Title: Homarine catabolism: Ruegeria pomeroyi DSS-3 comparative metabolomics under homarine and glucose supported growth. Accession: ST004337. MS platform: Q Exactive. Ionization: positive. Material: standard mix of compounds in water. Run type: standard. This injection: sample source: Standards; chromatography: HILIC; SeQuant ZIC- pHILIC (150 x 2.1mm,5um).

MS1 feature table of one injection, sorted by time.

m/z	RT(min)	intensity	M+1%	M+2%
127.0504	8.38	2.3e4	-	-
181.0641	8.40	1.5e5	-	-
383.1093	8.40	8.6e4	-	-
171.1380	8.40	2.2e4	-	-
113.1076	8.41	8.0e4	-	-
343.1863	8.41	7.1e4	-	-
405.1051	8.41	6.7e4	-	-
434.1588	8.41	6.7e4	-	-
141.0369	8.41	5.7e4	-	-
85.0514	8.41	2.7e4	-	-
511.1898	8.41	2.6e4	-	-
95.0443	8.41	2.5e4	-	-
133.0636	8.41	2.1e4	-	-
228.2323	8.43	2.4e4	-	-
355.1359	8.45	7.3e4	-	-
226.1591	8.45	3.7e4	-	-
122.5473	8.45	2.3e4	-	-
246.0838	8.45	2.2e4	-	-
325.1604	8.46	1.2e5	-	-
95.0860	8.46	3.8e4	-	-
107.0708	8.46	2.6e4	-	-
280.1503	8.48	6.8e4	-	-
146.0812	8.48	2.8e4	-	-
91.0296	8.49	9.8e4	-	-
100.0874	8.49	3.6e4	-	-
400.2442	8.49	3.0e4	-	-
353.1818	8.49	2.5e4	-	-
437.1708	8.49	2.3e4	-	-
85.0402	8.49	2.2e4	-	-
392.0378	8.51	6.9e4	-	-
136.0506	8.51	4.6e4	-	-
154.0863	8.51	4.0e4	-	-
97.0653	8.51	3.2e4	-	-
148.1121	8.51	3.1e4	-	-
115.0950	8.51	2.9e4	-	-
112.0284	8.51	2.5e4	-	-
422.0700	8.52	5.1e4	-	-
339.2642	8.52	4.6e4	-	-
286.1091	8.52	4.5e4	-	-
256.1655	8.52	4.5e4	-	-
